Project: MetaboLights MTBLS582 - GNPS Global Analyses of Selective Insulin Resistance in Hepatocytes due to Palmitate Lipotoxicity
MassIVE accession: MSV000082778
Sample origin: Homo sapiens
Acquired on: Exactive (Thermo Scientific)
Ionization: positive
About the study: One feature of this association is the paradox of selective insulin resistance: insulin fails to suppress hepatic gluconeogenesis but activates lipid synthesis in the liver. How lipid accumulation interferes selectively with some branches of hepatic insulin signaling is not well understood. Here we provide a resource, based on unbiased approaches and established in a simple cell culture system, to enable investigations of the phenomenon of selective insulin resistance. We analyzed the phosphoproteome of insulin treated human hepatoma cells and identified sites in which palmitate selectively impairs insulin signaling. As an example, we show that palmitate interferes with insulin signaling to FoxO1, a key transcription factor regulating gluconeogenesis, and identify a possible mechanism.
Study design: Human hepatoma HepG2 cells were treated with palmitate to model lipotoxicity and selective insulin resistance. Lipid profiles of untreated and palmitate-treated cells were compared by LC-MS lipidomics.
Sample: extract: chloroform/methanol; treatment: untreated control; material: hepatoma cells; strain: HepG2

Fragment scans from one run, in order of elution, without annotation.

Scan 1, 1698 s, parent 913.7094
       mz    Height
 487.3775        99
 515.3707        43
 597.4908        46
 613.5638       627
 629.4636        48
 629.5600       999
 711.5502        49
 783.6137       229

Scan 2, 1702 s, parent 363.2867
       mz    Height
  90.9772       999
 158.9640       442
 226.9505        47
 363.2867       460

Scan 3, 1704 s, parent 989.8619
       mz    Height
  92.1045        62
 689.5938       426
 705.5905       527
 989.8602       999

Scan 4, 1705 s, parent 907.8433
       mz    Height
 307.3105       418
 308.2946       999
 325.3210       464
 589.5663       326

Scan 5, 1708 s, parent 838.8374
       mz    Height
  90.9771       154
 158.9640       260
 226.9515       999
 294.9388        67
 362.9250       197
 430.9122        65

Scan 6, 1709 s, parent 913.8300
       mz    Height
 487.3746       191
 515.3729        94
 613.5641       382
 629.5598       579
 669.5031       132
 683.5223        86
 739.5797        90
 783.6097       277
 799.6060       101
 913.8297       999

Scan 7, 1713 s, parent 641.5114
       mz    Height
 105.0702       544
 306.2784       233
 308.2946       501
 323.3059       227
 324.2885       301
 325.3201       197
 341.3153       162
 358.3098       473
 386.3415       497
 641.5089       999

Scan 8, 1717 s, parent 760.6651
       mz    Height
  80.9486        76
  90.9774       248
 158.9644       460
 184.0732       999
 216.9228       706
 226.9513       856
 299.0618        91
 352.8964       114
 384.3246       435
 401.3516       300

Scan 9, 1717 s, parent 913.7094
       mz    Height
 487.3748        50
 613.5634       641
 629.5593       999
 669.5097        56
 739.5834        55
 783.6105       155

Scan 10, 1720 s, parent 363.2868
       mz    Height
  90.9772       999
 158.9640       451
 226.9513        57
 363.2867       462

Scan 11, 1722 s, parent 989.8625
       mz    Height
 689.5948       457
 705.5892       442
 989.8604       999

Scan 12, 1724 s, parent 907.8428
       mz    Height
 307.3107       403
 308.2946       999
 325.3211       424
 589.5670       301

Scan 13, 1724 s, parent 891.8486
       mz    Height
 307.3112       423
 308.2946       999
 309.3270       135
 310.3105       316
 325.3208       358
 327.3368        72
 589.5657       131
 591.5796        85

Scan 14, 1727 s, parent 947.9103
       mz    Height
 100.1127       539
 193.9066        60
 364.3564       250
 381.3837       999
 383.3987       303
 644.8539        60
 645.6328       608
 647.6421       598
 705.0406        61
 746.2249        73

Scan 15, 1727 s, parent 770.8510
       mz    Height
  90.9772       259
 158.9640       324
 226.9512       999
 294.9411        42
 362.9255        95

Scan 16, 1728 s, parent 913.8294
       mz    Height
 226.9506        29
 613.5637       354
 629.5591       522
 913.8301       999

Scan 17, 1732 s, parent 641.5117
       mz    Height
 105.0703       739
 306.2785       296
 307.3121       356
 308.2949       785
 323.3061       334
 324.2892       458
 341.3158       218
 358.3097       706
 386.3406       708
 641.5085       999

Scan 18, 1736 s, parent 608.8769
       mz    Height
 200.9521       439
 307.3103       315
 308.2940       999
 309.2966       137
 309.3266       247
 310.3099       925
 325.3216       285
 326.3236        49
 327.3365       241
 591.5820       110

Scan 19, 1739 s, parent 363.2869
       mz    Height
  90.9772       999
 158.9640       420
 226.9518        44
 363.2866       479

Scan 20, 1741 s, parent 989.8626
       mz    Height
  92.1110        28
 689.5946       361
 705.5901       452
 989.8599       999

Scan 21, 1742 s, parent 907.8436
       mz    Height
 307.3104       430
 308.2946       999
 325.3212       377
 589.5661       300

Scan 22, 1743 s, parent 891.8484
       mz    Height
 307.3102       386
 308.2946       999
 309.3254        95
 310.3105       273
 325.3210       377
 327.3372       103
 589.5595       151
 591.5833       111

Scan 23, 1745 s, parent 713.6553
       mz    Height
 105.0704       575
 122.0963        67
 131.0853        67
 145.1007        50
 355.3021        57
 384.3264       556
 386.3412       179
 401.3540        60
 414.3724       999
 431.3989        60

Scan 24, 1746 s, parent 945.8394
       mz    Height
 103.0722        13
 158.9643        23
 226.9516        52
 265.9626        20
 384.0858        14
 641.2059        14
 645.5448        54
 661.5625       283
 689.5944       285
 945.8266       999

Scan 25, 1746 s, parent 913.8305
       mz    Height
 226.9522        25
 613.5631       353
 629.5588       529
 913.8296       999

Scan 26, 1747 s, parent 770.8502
       mz    Height
  90.9772       238
 158.9640       355
 226.9512       999
 294.9386        51
 362.9260       126

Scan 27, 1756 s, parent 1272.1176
       mz    Height
 689.5945       999
 971.8444       176
1272.1182       978

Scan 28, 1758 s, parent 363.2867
       mz    Height
  90.9772       999
 158.9640       429
 226.9507        41
 363.2867       443

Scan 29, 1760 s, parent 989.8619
       mz    Height
  92.1047        23
 689.5923       391
 705.5885       485
 989.8604       999

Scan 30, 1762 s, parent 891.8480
       mz    Height
 307.3108       361
 308.2945       999
 309.3256       117
 310.3105       284
 325.3214       355
 327.3351       133
 589.5653       127
 591.5798        65

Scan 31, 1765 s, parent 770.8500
       mz    Height
  90.9772       236
 158.9640       381
 226.9514       999
 294.9379        50
 362.9269       103

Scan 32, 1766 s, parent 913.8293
       mz    Height
 226.9523        31
 613.5634       328
 629.5582       521
 913.8312       999

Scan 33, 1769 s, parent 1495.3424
       mz    Height
 487.0305        41
 506.7893        41
 537.1526        40
 611.5434        53
 629.5593       337
 630.5616       209
 911.8082        61
 912.8092        72
1195.0609       126
1495.3348       999

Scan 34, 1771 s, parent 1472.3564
       mz    Height
 307.3103       469
 308.2947       999
 325.3202       331
 589.5677       328

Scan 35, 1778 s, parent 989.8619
       mz    Height
 689.5947       425
 705.5872       515
 989.8623       999

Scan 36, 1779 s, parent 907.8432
       mz    Height
 307.3105       425
 308.2945       999
 325.3210       411
 589.5666       301

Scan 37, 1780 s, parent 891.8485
       mz    Height
 307.3110       357
 308.2946       999
 309.3266       156
 310.3102       337
 325.3208       384
 327.3362        96
 589.5706       154
 591.5818       101

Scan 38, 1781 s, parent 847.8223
       mz    Height
 281.2944       171
 282.2789       435
 299.3057       170
 307.3113       313
 308.2942       999
 309.3265       214
 310.3102       637
 325.3209       338
 327.3365       187
 591.5793       131

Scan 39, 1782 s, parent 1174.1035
       mz    Height
 307.3112       317
 308.2595        43
 308.2946       950
 309.3258       365
 310.3100       999
 325.3211       377
 327.3370       334
 591.5822       387

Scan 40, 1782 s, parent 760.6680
       mz    Height
  80.9486       107
  90.9772       308
 158.9640       313
 184.0733       758
 216.9225       699
 226.9514       999
 299.0606        83
 352.8963        79
 384.3249       492
 401.3510       253

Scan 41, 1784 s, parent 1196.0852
       mz    Height
 613.5641       803
 895.8232       110
1196.0859       999

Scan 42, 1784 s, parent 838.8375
       mz    Height
  90.9771       170
 158.9642       243
 226.9514       999
 294.9381        72
 362.9245       167
 430.9109        45

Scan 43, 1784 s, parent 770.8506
       mz    Height
  90.9772       239
 158.9640       293
 226.9512       999
 294.9386        44
 362.9261       105

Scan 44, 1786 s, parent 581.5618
       mz    Height
 281.2944       317
 282.2788       999
 299.3057       275
 307.3104       277
 308.2945       959
 325.3206       271
 563.5507        95

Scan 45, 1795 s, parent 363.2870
       mz    Height
  90.9772       999
 158.9641       436
 363.2866       418

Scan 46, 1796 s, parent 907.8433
       mz    Height
 307.3105       433
 308.2946       999
 325.3210       455
 589.5662       315

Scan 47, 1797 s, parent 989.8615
       mz    Height
 158.9641        20
 689.5948       437
 705.5890       500
 989.8606       999

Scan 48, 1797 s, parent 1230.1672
       mz    Height
 100.1125       343
 364.3577       194
 381.3836       999
 645.6301       826

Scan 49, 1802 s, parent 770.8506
       mz    Height
  90.9772       236
 158.9641       392
 226.9514       999
 294.9396        40
 362.9243       143

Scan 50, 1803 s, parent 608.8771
       mz    Height
 200.9520       447
 307.3106       283
 308.2938       999
 309.2967       147
 309.3267       245
 310.3101       920
 325.3210       299
 326.3235        59
 327.3369       283
 591.5834        95

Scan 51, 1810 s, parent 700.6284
       mz    Height
  89.0062       357
 115.0215       302
 143.0161       999
 161.0266        85
 384.3259        58

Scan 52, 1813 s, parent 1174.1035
       mz    Height
 307.3107       498
 308.2949       999
 310.3108        62
 325.3208       408
 589.5665       394

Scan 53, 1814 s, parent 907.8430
       mz    Height
 307.3106       425
 308.2946       999
 325.3210       486
 589.5670       294

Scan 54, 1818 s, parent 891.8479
       mz    Height
  88.0763       442
 307.3102       410
 308.2947       999
 309.3255       131
 310.3099       312
 325.3208       428
 327.3366       103
 589.5615       139
 591.5817       113

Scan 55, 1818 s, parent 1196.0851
       mz    Height
  82.0686        23
 226.9524        31
 327.2274        25
 542.8995        22
 611.5477       335
 613.5700        35
 629.5588       283
 895.8218        48
 911.8127       169
1196.0856       999

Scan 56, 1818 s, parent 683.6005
       mz    Height
  89.0062       457
 105.0704        80
 115.0215       368
 143.0161       999
 161.0266        63
 382.3872        81
 383.3902        52
 384.3262       186
 401.3507        53
 647.6367        93

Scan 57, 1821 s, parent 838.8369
       mz    Height
  90.9771       140
 158.9640       259
 226.9513       999
 294.9388        58
 362.9261       195
 430.9139        65

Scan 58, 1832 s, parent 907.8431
       mz    Height
 307.3107       455
 308.2947       999
 325.3212       445
 589.5665       284

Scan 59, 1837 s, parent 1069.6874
       mz    Height
  90.9772       999
 158.9640       690
 226.9513       203
 865.7179        75

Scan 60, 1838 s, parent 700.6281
       mz    Height
  89.0062       358
 105.0702        75
 115.0215       277
 143.0161       999
 161.0261        66
 384.3268        97
 385.3305        55

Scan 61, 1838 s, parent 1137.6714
       mz    Height
  90.9772       960
 158.9640       999
 226.9513       967
 597.4841        43
 865.7252       343

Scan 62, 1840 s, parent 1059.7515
       mz    Height
  80.9486       409
  90.9772       144
 216.9228       137
 217.0178       654
 575.5040       186
 597.4865       233
 865.7253       999

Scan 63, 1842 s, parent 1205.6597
       mz    Height
  90.9772       969
 158.9640       999
 226.9514       907

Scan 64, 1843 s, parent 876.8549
       mz    Height
 307.3105       368
 308.2923       966
 309.2969       544
 309.3275       315
 310.3082       999
 311.3139       612
 325.3214       307
 327.3371       325
 328.3399       181
 592.5856       268

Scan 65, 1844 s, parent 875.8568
       mz    Height
 195.0366        56
 307.3109       357
 308.2946       980
 309.3263       319
 310.3102       999
 325.3210       365
 327.3367       330
 591.5825       193

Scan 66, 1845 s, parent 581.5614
       mz    Height
 281.2947       321
 282.2788       956
 299.3052       295
 307.3102       308
 308.2943       999
 325.3209       330
 563.5509       118

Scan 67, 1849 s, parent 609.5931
       mz    Height
 307.3103       273
 308.2945       999
 309.3264       287
 310.3100       992
 325.3208       275
 327.3369       282
 591.5814        92

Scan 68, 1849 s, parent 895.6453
       mz    Height
 116.9682       726
 195.0360       999
 384.3235       105
 401.3524        45

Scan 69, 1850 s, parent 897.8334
       mz    Height
  95.0861        68
 116.9684       131
 195.0360       128
 613.5641       951
 897.8350       999

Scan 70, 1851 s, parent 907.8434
       mz    Height
 307.3107       411
 308.2946       999
 325.3212       386
 589.5663       310

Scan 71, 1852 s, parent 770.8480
       mz    Height
  90.9772       187
 158.9639       290
 226.9513       999
 362.9262       126

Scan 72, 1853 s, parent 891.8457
       mz    Height
 307.3108       394
 308.2944       999
 309.3264       112
 310.3098       316
 325.3210       415
 327.3374        96
 589.5665       183
 591.5860       103

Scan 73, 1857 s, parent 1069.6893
       mz    Height
  90.9772       999
 158.9640       742
 226.9515       244
 865.7225        53

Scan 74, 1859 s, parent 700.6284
       mz    Height
  89.0062       341
 105.0703       142
 115.0216       327
 131.0854        57
 143.0161       999
 161.0269        91
 384.3256       222
 385.3287        77
 401.3559        60

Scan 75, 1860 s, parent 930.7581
       mz    Height
  88.0763       999
 629.5582       254
 630.5618       497

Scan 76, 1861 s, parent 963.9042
       mz    Height
 100.1125       334
 117.1388        47
 364.3570       277
 381.3836       999
 645.6287       779
 663.5426        56

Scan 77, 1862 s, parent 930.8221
       mz    Height
  88.0763       626
  95.0860        29
 626.5195        38
 629.5579       268
 630.5621       552
 647.4982        35
 648.5034        76
 930.8270       999

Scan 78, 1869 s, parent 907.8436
       mz    Height
 307.3106       437
 308.2946       999
 325.3210       427
 589.5662       290

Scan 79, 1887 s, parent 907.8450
       mz    Height
 226.9521        43
 307.3106       412
 308.2946       999
 325.3211       430
 589.5663       300
 624.5076        43
 625.5084        40

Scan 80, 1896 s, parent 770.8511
       mz    Height
  90.9772       215
 158.9639       327
 226.9513       999
 362.9268       107

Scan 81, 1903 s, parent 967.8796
       mz    Height
 105.0703       291
 117.0696        82
 122.0965        43
 131.0854       125
 355.2994       126
 384.3259       999
 386.3413       588
 401.3526       426
 403.3681       122
 665.5958        60

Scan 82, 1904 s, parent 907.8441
       mz    Height
 307.3107       445
 308.2946       999
 325.3211       420
 589.5662       338

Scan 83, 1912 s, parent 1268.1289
       mz    Height
  90.9772        43
 215.0351        40
 277.2137       597
 384.3249       199
 385.3285       144
 401.3514        62
 451.3403        47
 645.5582       999

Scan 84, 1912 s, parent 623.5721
       mz    Height
 305.2948        56
 306.2782       161
 307.3102       363
 308.2945       999
 323.3054       428
 324.2895       711
 325.3204       303
 341.3154       233
 587.5477        66
 605.5599       195

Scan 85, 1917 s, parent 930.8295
       mz    Height
 100.1129        37
 629.5573       273
 630.5616       590
 930.8287       999

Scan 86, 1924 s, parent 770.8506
       mz    Height
  90.9772       199
 158.9641       348
 226.9513       999
 362.9266       134

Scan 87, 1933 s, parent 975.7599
       mz    Height
  88.0761        80
  90.0917        49
  90.9768        41
 226.9520       100
 603.5310       146
 625.5166       237
 907.7717       999

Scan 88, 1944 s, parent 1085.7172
       mz    Height
  90.9772       999
 158.9639       714
 226.9509       237
 881.7536        64

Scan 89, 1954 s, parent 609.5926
       mz    Height
 307.3104       285
 308.2943       999
 309.3260       305
 310.3099       999
 325.3208       298
 327.3365       289
 591.5815       113

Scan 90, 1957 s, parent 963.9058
       mz    Height
 100.1124       294
 117.1387        49
 364.3564       241
 381.3832       999
 645.6283       712
 662.5389        50

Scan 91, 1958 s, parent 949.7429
       mz    Height
  88.0762        60
 577.5203       110
 599.5011       147
 625.5143        51
 881.7553       999

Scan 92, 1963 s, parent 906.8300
       mz    Height
  83.0861        48
  90.9772       113
 100.1125        92
 158.9640       222
 226.9513       999
 294.9389        52
 308.2943        52
 362.9262       198
 430.9142        90
 606.5519        65

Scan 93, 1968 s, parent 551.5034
       mz    Height
  81.0705       609
  83.0861       416
  85.1018       680
  95.0860       971
  97.1016       274
 109.1015       514
 123.1167       233
 137.1324       120
 239.2371       269
 551.5021       999

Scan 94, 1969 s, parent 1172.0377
       mz    Height
 365.3027       216
 551.5042       127
 573.4861       177
 829.7248       999

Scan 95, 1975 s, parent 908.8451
       mz    Height
  95.0860        81
 307.3105       404
 308.2917       999
 309.2981       580
 325.3209       460
 326.3233       217
 589.5667       174
 590.5677       307
 626.5204        88
 652.5331        87

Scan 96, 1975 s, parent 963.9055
       mz    Height
 100.1126       339
 364.3571       196
 381.3835       999
 645.6291       687
 662.5384        47
 663.5395        43
 895.7692        98

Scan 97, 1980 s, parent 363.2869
       mz    Height
  90.9772       999
 158.9640       458
 226.9513        44
 363.2864       317

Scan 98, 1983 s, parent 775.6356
       mz    Height
 116.0713        55
 195.0358       112
 273.2277        61
 276.0548        66
 318.3285        64
 388.3419        74
 407.2915       999
 649.9772        71
 775.6352       828

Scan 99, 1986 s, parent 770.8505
       mz    Height
  90.9772       211
 158.9639       349
 226.9513       999
 362.9261       115
 369.3516       102

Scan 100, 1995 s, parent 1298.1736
       mz    Height
 147.1163        70
 305.2443       750
 369.3527       117
 673.5898       782
 674.5907       999
 696.3129        64
 705.4454        63
 856.9709        77
 863.5739        75
 954.5333        70
